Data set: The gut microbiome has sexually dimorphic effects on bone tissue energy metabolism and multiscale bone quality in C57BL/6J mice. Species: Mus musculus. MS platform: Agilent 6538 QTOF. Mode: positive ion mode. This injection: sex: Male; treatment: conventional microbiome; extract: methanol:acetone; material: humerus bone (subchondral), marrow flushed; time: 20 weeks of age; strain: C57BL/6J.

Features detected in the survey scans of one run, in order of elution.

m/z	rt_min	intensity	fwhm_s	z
172.856	12.33	9.4e2	11	-
175.118	12.36	1.3e3	30	-
221.874	12.36	1.1e3	23	-
243.936	12.36	1.0e3	16	-
112.046	12.36	9.2e2	14	-
102.940	12.38	1.5e3	10	-
213.886	12.38	1.4e3	23	-
220.927	12.38	1.3e3	12	-
105.940	12.38	1.3e3	12	-
381.291	12.38	9.0e2	8	-
217.103	12.40	3.3e3	8	-
137.962	12.40	3.1e3	82	-
140.915	12.40	1.5e3	22	-
288.918	12.42	1.6e3	33	-
116.928	12.42	1.5e3	27	-
110.956	12.42	9.5e2	10	-
121.086	12.45	1.2e3	10	-
297.164	12.45	9.9e2	16	-
134.891	12.49	1.4e3	25	-
245.095	12.49	1.2e3	18	-
128.948	12.52	1.4e3	79	-
110.056	12.52	1.1e3	12	-
186.105	12.52	9.5e2	18	-
110.974	12.54	1.9e3	40	-
130.155	12.54	1.6e3	38	-
193.991	12.56	1.2e3	11	-
108.957	12.58	3.5e3	90	-
289.119	12.58	8.6e2	30	-
243.882	12.61	1.4e3	15	-
112.046	12.63	1.8e3	16	-
1221.977	12.63	1.4e3	117	-
262.918	12.63	1.1e3	5	-
148.906	12.65	1.2e3	14	-
122.080	12.65	1.1e3	19	-
297.164	12.65	1.1e3	5	-
201.883	12.65	8.2e2	7	-
138.101	12.67	1.0e4	16	1
102.053	12.67	1.3e3	15	-
198.125	12.67	1.1e3	11	-
200.852	12.70	1.3e3	11	-
193.923	12.70	1.2e3	31	-
102.088	12.70	1.2e3	8	-
156.074	12.72	1.4e3	16	-
158.972	12.72	1.2e3	31	-
148.110	12.74	1.9e3	53	-
121.086	12.74	1.6e3	30	-
141.933	12.74	9.7e2	12	-
114.062	12.74	9.5e2	14	-
248.893	12.79	2.1e3	79	-
285.271	12.79	2.0e3	5	-
110.970	12.79	1.2e3	5	-
112.109	12.79	1.0e3	11	-
156.887	12.81	7.2e3	214	-
126.965	12.81	2.0e3	10	-
142.945	12.81	1.3e3	8	-
116.928	12.81	1.3e3	35	-
160.176	12.83	1.8e3	10	-
256.902	12.83	1.3e3	11	-
244.910	12.83	1.1e3	15	-
112.987	12.83	9.1e2	8	-
215.119	12.83	9.0e2	8	-
245.095	12.86	1.1e3	30	-
285.276	12.88	1.8e3	31	-
297.158	12.88	1.4e3	18	-
1521.957	12.88	9.5e2	45	-
213.886	12.90	1.1e3	12	-
111.940	12.92	2.1e3	18	-
135.001	12.92	1.4e3	40	-
215.083	12.92	9.9e2	16	-
114.951	12.95	2.0e3	11	-
288.918	12.95	1.3e3	68	-
115.956	12.97	2.9e3	61	-
212.135	12.97	1.3e3	11	-
204.884	12.97	1.2e3	30	-
156.074	12.99	1.4e3	7	-
220.927	12.99	1.3e3	16	-
241.877	12.99	1.1e3	37	-
102.937	12.99	9.8e2	11	-
138.101	13.01	1.0e4	25	1
217.097	13.01	3.4e3	27	-
147.028	13.01	9.5e2	10	-
193.991	13.04	1.3e3	12	-
175.915	13.06	2.1e3	30	-
166.128	13.06	1.4e3	34	-
110.970	13.06	1.2e3	22	-
148.906	13.06	9.1e2	11	-
102.088	13.08	1.2e3	11	-
215.083	13.08	1.1e3	10	-
239.234	13.08	8.6e2	11	-
243.936	13.11	1.2e3	40	-
123.007	13.11	9.5e2	53	-
160.176	13.11	9.0e2	12	-
285.271	13.13	1.8e3	33	-
162.916	13.13	1.7e3	26	-
244.915	13.13	1.3e3	15	-
106.062	13.13	1.1e3	41	-
100.074	13.13	8.6e2	7	-
134.891	13.15	1.2e3	12	-
140.915	13.15	1.2e3	18	-
108.961	13.17	2.6e3	20	-
141.957	13.17	1.9e3	7	-
158.972	13.17	1.4e3	19	-
221.874	13.17	8.3e2	10	-
231.900	13.20	2.2e3	15	-
244.910	13.22	1.3e3	14	-
120.968	13.24	2.7e3	20	-
102.123	13.24	1.2e3	10	-
212.140	13.26	1.6e3	23	-
114.088	13.26	1.3e3	60	-
109.987	13.26	1.2e3	52	-
213.881	13.29	1.1e3	5	-
138.097	13.31	8.5e3	69	-
113.935	13.31	1.5e3	7	-
241.877	13.31	1.2e3	10	-
230.092	13.31	8.1e2	18	-
137.106	13.33	3.0e3	49	-
295.188	13.33	1.5e3	26	-
105.940	13.33	1.3e3	18	-
116.102	13.33	1.1e3	19	-
267.113	13.33	9.8e2	11	-
192.937	13.36	1.8e3	56	-
226.152	13.36	1.1e3	26	-
305.154	13.38	1.7e3	19	-
133.924	13.38	1.2e3	48	-
161.977	13.40	1.6e3	86	-
136.045	13.40	1.0e3	19	-
1243.954	13.42	9.9e2	12	-
141.953	13.45	2.4e3	30	-
126.997	13.45	1.1e3	20	-
140.915	13.45	1.0e3	8	-
193.159	13.45	9.7e2	10	-
217.103	13.47	3.7e3	29	-
126.089	13.49	1.3e3	12	-
245.095	13.49	1.2e3	37	-
148.093	13.49	1.2e3	14	-
102.937	13.49	1.2e3	12	-
148.105	13.51	1.2e3	22	-
138.994	13.51	7.5e2	12	-
120.968	13.54	2.6e3	14	-
301.134	13.54	1.9e3	89	-
226.901	13.54	1.1e3	23	-
256.902	13.54	1.0e3	19	-
175.915	13.56	1.2e3	16	-
124.959	13.58	4.0e3	10	-
120.964	13.58	2.6e3	71	-
123.966	13.58	2.5e3	14	-
126.062	13.58	1.2e3	42	-
132.075	13.63	3.5e3	67	-
108.957	13.63	2.8e3	54	-
100.932	13.63	1.5e3	14	-
136.045	13.63	1.3e3	10	-
162.916	13.67	1.5e3	26	-
425.210	13.67	1.1e3	12	-
139.104	13.70	1.5e3	7	-
110.970	13.70	1.3e3	30	-
243.936	13.70	1.3e3	15	-
123.154	13.70	8.0e2	10	-
215.083	13.72	1.4e3	8	-
297.164	13.74	1.1e3	14	-
166.128	13.76	1.4e3	29	-
148.110	13.76	9.7e2	14	-
138.101	13.79	8.1e3	11	-
133.924	13.79	1.6e3	65	-
116.069	13.79	1.5e3	14	-
125.960	13.79	9.4e2	14	-
175.118	13.79	9.4e2	10	-
239.234	13.79	9.1e2	14	-
111.940	13.81	2.0e3	41	-
132.899	13.81	1.2e3	11	-
134.997	13.81	9.6e2	11	-
305.154	13.83	1.8e3	20	-
160.176	13.83	1.6e3	26	-
140.915	13.83	1.3e3	14	-
161.981	13.83	1.0e3	7	-
285.276	13.88	2.7e3	37	-
130.155	13.88	1.3e3	8	-
425.210	13.88	8.8e2	14	-
100.939	13.90	1.4e3	31	-
262.918	13.95	1.2e3	25	-
142.945	13.97	1.5e3	11	-
295.188	13.97	1.2e3	44	-
134.940	13.97	9.6e2	14	-
105.940	13.99	2.0e3	38	-
158.959	13.99	1.3e3	22	-
204.884	13.99	1.0e3	16	-
201.883	13.99	9.2e2	16	-
231.905	14.04	1.8e3	102	-
297.164	14.04	1.1e3	14	-
137.962	14.06	3.1e3	42	-
114.951	14.06	1.6e3	8	-
294.896	14.06	1.2e3	64	-
100.928	14.08	2.1e3	38	-
102.127	14.08	1.8e3	68	-
305.148	14.08	1.5e3	16	-
102.088	14.08	1.3e3	48	-
160.176	14.10	1.3e3	30	-
1559.909	14.10	1.2e3	253	-
291.187	14.10	8.8e2	14	-
217.103	14.13	3.1e3	31	-
114.088	14.13	1.3e3	15	-
110.941	14.15	1.9e3	82	-
111.943	14.15	1.2e3	8	-
175.118	14.15	1.2e3	11	-
161.977	14.15	1.1e3	19	-
158.946	14.15	9.1e2	15	-
137.106	14.17	2.7e3	52	-
121.086	14.17	1.5e3	18	-
148.906	14.22	1.0e3	15	-
109.987	14.22	9.4e2	25	-
102.053	14.24	1.3e3	35	-
226.901	14.24	1.3e3	29	-
139.002	14.24	1.1e3	30	-
158.976	14.24	1.1e3	11	-
245.095	14.24	1.1e3	20	-
116.973	14.26	1.6e3	26	-
113.935	14.26	1.0e3	8	-
142.945	14.26	9.9e2	14	-
289.119	14.26	8.8e2	10	-
137.041	14.29	1.9e3	20	-
381.291	14.29	1.2e3	19	-
130.155	14.31	1.4e3	34	-
162.123	14.31	1.2e3	76	-
126.997	14.31	1.1e3	16	-
158.972	14.33	1.7e3	65	-
193.991	14.33	1.2e3	22	-
143.991	14.35	1.8e3	15	-
305.154	14.35	1.6e3	22	-
132.063	14.35	1.5e3	11	-
111.940	14.35	1.3e3	8	-
324.886	14.38	1.1e3	7	-
126.957	14.40	1.6e3	10	-
106.062	14.40	1.6e3	14	-
148.110	14.40	1.3e3	23	-
158.959	14.42	1.2e3	20	-
240.953	14.42	1.1e3	44	-
305.239	14.42	7.4e2	15	-
100.932	14.44	2.0e3	19	-
141.957	14.44	2.0e3	15	-
220.932	14.44	1.6e3	18	-
161.977	14.44	1.4e3	25	-
123.007	14.44	8.9e2	37	-
135.001	14.47	1.3e3	10	-
226.152	14.47	1.1e3	20	-
262.918	14.47	9.8e2	23	-
138.101	14.49	7.5e3	52	-
176.926	14.49	8.1e2	12	-
143.995	14.51	2.3e3	110	-
111.943	14.51	1.7e3	26	-
205.905	14.51	1.7e3	31	-
126.961	14.51	1.6e3	18	-
297.164	14.51	1.4e3	11	-
239.234	14.51	1.2e3	41	-
1521.950	14.51	9.9e2	48	-
175.915	14.51	7.6e2	12	-
319.219	14.54	8.4e2	19	-
126.062	14.58	1.2e3	10	-
158.976	14.58	1.2e3	11	-
217.097	14.60	4.2e3	102	-
100.074	14.60	1.1e3	19	-
276.881	14.60	9.4e2	18	-
168.951	14.63	1.0e3	20	-
104.104	14.65	1.6e3	26	-
137.102	14.67	3.3e3	14	-
123.139	14.67	1.2e3	19	-
126.089	14.67	9.0e2	18	-
243.936	14.69	1.5e3	18	-
110.974	14.72	1.3e3	10	-
212.140	14.76	1.6e3	44	-
106.062	14.76	1.3e3	11	-
218.915	14.76	1.2e3	5	-
217.103	14.79	3.6e3	31	-
120.964	14.79	2.9e3	50	-
193.991	14.79	1.3e3	15	-
285.276	14.81	2.4e3	40	-
148.110	14.81	1.6e3	15	-
241.125	14.81	8.6e2	15	-
175.915	14.81	8.4e2	8	-
164.992	14.81	8.4e2	22	-
132.075	14.83	2.9e3	30	-
117.931	14.83	1.3e3	61	-
152.901	14.83	7.9e2	5	-
105.940	14.85	1.6e3	20	-
289.119	14.85	1.2e3	33	-
214.915	14.88	3.7e3	132	-
244.915	14.88	2.4e3	109	-
285.271	14.88	2.0e3	15	-
297.164	14.88	1.4e3	37	-
245.095	14.88	9.8e2	19	-
138.994	14.92	2.0e3	19	-
137.106	14.94	2.6e3	75	-
111.943	14.94	1.8e3	42	-
305.154	14.94	1.6e3	18	-
128.948	14.94	1.5e3	19	-
250.174	14.94	1.1e3	19	-
102.053	14.94	1.1e3	8	-
158.959	14.94	1.0e3	11	-
102.940	14.97	1.3e3	10	-
123.007	14.97	1.1e3	18	-
174.143	15.01	3.8e3	193	-
141.957	15.01	2.3e3	27	-
100.074	15.01	9.7e2	11	-
130.155	15.04	1.3e3	12	-
132.063	15.04	1.1e3	15	-
114.955	15.06	1.5e3	15	-
116.069	15.06	7.9e2	10	-
141.953	15.08	2.2e3	75	-
265.881	15.08	9.3e2	10	-
100.939	15.10	1.7e3	11	-
143.991	15.13	2.3e3	30	-
214.136	15.13	1.9e3	42	-
111.940	15.13	1.7e3	42	-
134.997	15.13	9.5e2	16	-
176.926	15.13	8.4e2	14	-
301.134	15.15	1.8e3	61	-
142.945	15.15	1.5e3	23	-
161.977	15.15	1.4e3	20	-
114.951	15.17	1.7e3	7	-
137.041	15.19	1.8e3	45	-
134.936	15.19	1.2e3	12	-
166.128	15.19	9.9e2	19	-
124.055	15.19	9.4e2	12	-
114.088	15.22	1.6e3	11	-
158.976	15.24	2.1e3	15	-
381.291	15.24	1.5e3	49	-
220.927	15.24	1.5e3	19	-
353.263	15.26	2.1e3	172	-
305.154	15.26	1.6e3	25	-
110.974	15.26	1.3e3	11	-
1521.951	15.26	1.1e3	69	-
217.097	15.28	3.4e3	12	-
136.045	15.28	1.2e3	23	-
105.940	15.28	1.2e3	18	-
425.210	15.28	1.0e3	33	-
161.101	15.28	1.0e3	16	-
156.135	15.28	1.0e3	12	-
282.897	15.28	9.0e2	8	-
130.155	15.31	1.4e3	23	-
132.071	15.33	1.9e3	11	-
184.883	15.33	1.6e3	30	-
295.188	15.33	9.5e2	20	-
132.063	15.35	2.0e3	18	-
126.965	15.35	1.6e3	14	-
215.083	15.35	1.1e3	11	-
288.918	15.35	9.2e2	11	-
126.062	15.38	1.2e3	23	-
250.174	15.38	7.0e2	14	-
120.968	15.44	2.4e3	37	-
218.910	15.44	1.6e3	14	-
102.951	15.44	1.3e3	16	-
102.127	15.44	1.1e3	11	-
130.982	15.44	1.0e3	14	-
162.123	15.47	1.5e3	50	-
114.955	15.47	1.3e3	16	-
193.991	15.47	1.2e3	11	-
139.002	15.47	1.0e3	15	-
123.007	15.47	8.8e2	15	-
116.992	15.49	1.2e3	16	-
142.945	15.51	1.3e3	30	-
128.948	15.51	1.1e3	46	-
324.886	15.51	1.0e3	12	-
134.940	15.51	1.0e3	27	-
108.077	15.53	2.4e3	45	-
285.271	15.53	1.9e3	22	-
126.997	15.53	1.4e3	22	-
176.926	15.53	1.1e3	15	-
120.949	15.53	8.4e2	7	-
158.946	15.53	7.5e2	11	-
132.075	15.56	2.3e3	30	-
162.916	15.56	1.5e3	35	-
269.129	15.56	1.1e3	18	-
143.995	15.60	2.3e3	18	-
158.959	15.60	1.5e3	19	-
239.234	15.63	1.2e3	16	-
300.910	15.63	1.0e3	23	-
204.884	15.65	9.2e2	8	-
161.981	15.67	1.6e3	11	-
100.942	15.67	1.2e3	12	-
164.992	15.67	1.2e3	29	-
116.069	15.67	1.0e3	11	-
245.127	15.67	8.2e2	10	-
100.932	15.69	1.6e3	10	-
105.940	15.69	1.4e3	16	-
295.147	15.72	2.4e3	169	-
148.110	15.72	1.8e3	83	-
1243.971	15.74	9.2e2	12	-
425.210	15.76	1.4e3	45	-
108.961	15.78	1.7e3	15	-
114.955	15.78	1.5e3	8	-
143.995	15.81	1.3e3	5	-
141.957	15.83	1.9e3	8	-
193.159	15.83	1.2e3	33	-
175.915	15.83	1.0e3	12	-
217.097	15.85	4.3e3	33	-
212.140	15.85	1.2e3	29	-
301.134	15.90	1.7e3	74	-
289.119	15.90	8.2e2	10	-
124.963	15.92	3.5e3	89	-
142.974	15.92	2.4e3	20	-
245.095	15.92	1.4e3	14	-
134.940	15.92	1.1e3	10	-
